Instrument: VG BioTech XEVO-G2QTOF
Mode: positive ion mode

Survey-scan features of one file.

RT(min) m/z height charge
12.22 368.187 1.1e2 -
12.23 207.157 1.8e2 -
12.24 383.184 1.8e2 -
12.24 399.176 1.6e2 -
12.24 143.127 1.6e2 -
12.24 129.063 1.2e2 -
12.25 153.135 3.3e2 -
12.25 187.125 2.5e2 -
12.25 121.063 1.7e2 -
12.25 70.065 1.3e2 -
12.25 284.326 1.3e2 -
12.25 347.186 1.2e2 -
12.26 236.963 3.8e2 -
12.26 146.979 3.6e2 -
12.26 86.078 2.2e2 -
12.26 88.075 1.5e2 -
12.26 279.096 1.4e2 -
12.27 100.076 1.8e2 -
12.28 413.166 1.6e2 -
12.29 251.183 1.6e2 -
12.29 140.107 1.4e2 -
12.30 379.151 1.8e2 -
12.30 275.986 1.3e2 -
12.30 391.283 1.3e2 -
12.30 83.061 1.2e2 -
12.31 367.188 3.3e2 -
12.31 236.145 2.8e2 -
12.31 233.075 1.4e2 -
12.31 367.176 2.6e2 -
12.31 136.024 1.8e2 -
12.31 385.198 1.1e2 -
12.31 129.067 1.1e2 -
12.32 142.098 1.3e2 -
12.33 111.021 2.5e2 -
12.33 254.162 1.8e2 -
12.33 114.091 1.3e2 -
12.33 236.133 1.3e2 -
12.34 240.163 2.3e2 -
12.34 198.151 1.3e2 -
12.37 121.066 1.4e2 -
12.38 231.101 2.3e2 -
12.38 233.081 2.2e2 -
12.38 338.345 1.6e2 -
12.39 236.953 1.4e2 -
12.39 149.024 1.3e2 -
12.39 525.225 1.1e2 -
12.40 354.402 1.8e2 -
12.40 275.118 1.5e2 -
12.40 226.183 2.2e2 -
12.40 569.352 1.6e2 -
12.40 369.202 1.2e2 -
12.40 399.195 1.2e2 -
12.41 153.143 2.3e2 -
12.41 538.163 1.3e2 -
12.42 191.960 1.6e2 -
12.43 170.096 2.3e2 -
12.43 565.151 1.4e2 -
12.43 531.406 1.1e2 -
12.44 569.379 2.4e2 -
12.44 381.163 2.0e2 -
12.44 184.984 1.2e2 -
12.44 569.362 3.0e2 -
12.44 537.168 2.6e2 -
12.44 235.180 2.2e2 -
12.44 114.091 1.4e2 -
12.45 225.170 3.0e2 -
12.45 413.171 1.9e2 -
12.45 279.092 1.6e2 -
12.46 187.124 3.0e2 -
12.46 399.187 1.5e2 -
12.46 143.126 1.2e2 -
12.47 158.119 2.0e2 -
12.47 347.181 1.8e2 -
12.48 202.174 2.2e2 -
12.48 350.179 1.3e2 -
12.51 536.160 3.4e2 -
12.51 235.183 2.3e2 -
12.51 429.241 1.7e2 -
12.53 428.990 1.1e2 -
12.53 139.911 1.5e2 -
12.54 353.211 2.7e2 -
12.54 381.176 1.2e2 -
12.54 154.143 1.2e2 -
12.55 354.402 2.0e2 -
12.55 139.915 1.9e2 -
12.55 413.167 1.4e2 -
12.55 129.061 1.1e2 -
12.55 246.120 1.1e2 -
12.56 353.199 3.2e2 -
12.56 170.098 2.4e2 -
12.56 365.177 2.0e2 -
12.56 136.021 1.8e2 -
12.56 207.163 1.2e2 -
12.57 335.196 3.4e2 -
12.57 231.095 2.4e2 -
12.57 351.204 2.2e2 -
12.57 122.926 1.8e2 -
12.57 187.126 1.6e2 -
12.58 335.206 1.9e2 -
12.58 415.185 1.2e2 -
12.58 111.020 2.9e2 -
12.58 240.157 2.9e2 -
12.58 200.165 2.0e2 -
12.58 354.413 1.7e2 -
12.58 363.163 1.5e2 -
12.58 277.103 1.4e2 -
12.59 153.133 3.3e2 -
12.59 202.180 2.4e2 -
12.59 275.992 1.7e2 -
12.59 182.186 1.5e2 -
12.60 254.153 3.3e2 -
12.60 187.120 1.7e2 -
12.60 158.121 1.7e2 -
12.60 247.116 1.3e2 -
12.60 184.985 1.2e2 -
12.60 125.092 1.2e2 -
12.62 236.142 3.3e2 -
12.62 158.112 1.8e2 -
12.62 565.158 1.3e2 -
12.62 103.131 1.2e2 -
12.65 226.184 2.3e2 -
12.65 565.135 1.6e2 -
12.65 182.194 1.3e2 -
12.66 428.993 2.3e2 -
12.67 207.160 2.4e2 -
12.67 136.019 2.0e2 -
12.67 363.157 2.2e2 -
12.67 231.104 1.8e2 -
12.67 189.958 1.6e2 -
12.67 381.163 1.5e2 -
12.67 129.108 1.3e2 -
12.69 130.121 2.0e2 -
12.69 429.002 1.5e2 -
12.69 399.199 1.1e2 -
12.70 122.924 1.5e2 -
12.71 170.095 2.2e2 -
12.71 139.912 1.6e2 -
12.72 335.196 2.7e2 -
12.73 353.206 2.0e2 -
12.73 429.240 1.7e2 -
12.73 565.148 1.4e2 -
12.74 231.097 3.0e2 -
12.74 353.214 2.1e2 -
12.75 236.954 1.9e2 -
12.78 136.061 1.9e2 -
12.80 140.961 3.7e2 -
12.80 174.957 3.0e2 -
12.80 304.892 2.6e2 -
12.80 190.979 1.8e2 -
12.82 284.908 3.2e2 -
12.82 125.983 2.3e2 -
12.82 252.458 1.7e2 -
12.82 159.964 1.1e2 -
12.83 102.034 3.3e2 -
12.83 203.970 2.4e2 -
12.83 150.993 1.7e2 -
12.83 341.899 1.6e2 -
12.84 313.906 2.9e2 -
12.84 169.086 1.1e2 -
12.85 180.004 2.3e2 -
12.85 145.951 1.6e2 -
12.85 191.479 1.6e2 -
12.85 187.985 1.4e2 -
12.86 224.988 3.4e2 -
12.87 125.963 3.1e2 -
12.87 157.997 1.9e2 -
12.87 137.987 1.7e2 -
12.87 166.987 1.3e2 -
12.88 106.086 1.6e2 -
12.88 151.981 1.6e2 -
12.88 130.005 1.5e2 -
12.88 224.997 1.4e2 -
12.89 190.958 2.2e2 -
12.89 108.959 1.4e2 -
12.89 113.958 1.3e2 -
12.89 143.961 1.3e2 -
12.89 151.977 1.3e2 -
12.89 226.953 1.1e2 -
12.89 110.519 3.2e2 -
12.89 150.991 1.3e2 -
12.89 171.148 1.2e2 -
12.92 253.907 3.1e2 -
12.92 146.982 1.8e2 -
12.92 149.928 1.8e2 -
12.92 258.915 1.8e2 -
12.92 159.982 1.5e2 -
12.92 199.974 2.8e2 -
12.93 353.834 2.2e2 -
12.93 249.914 2.0e2 -
12.93 201.976 1.8e2 -
12.93 313.901 1.3e2 -
12.93 213.884 2.4e2 -
12.93 253.908 2.3e2 -
12.93 353.829 2.2e2 -
12.93 283.909 1.9e2 -
12.93 144.977 1.5e2 -
12.93 280.920 1.4e2 -
12.94 223.982 3.3e2 -
12.94 258.887 3.1e2 -
12.94 167.981 1.3e2 -
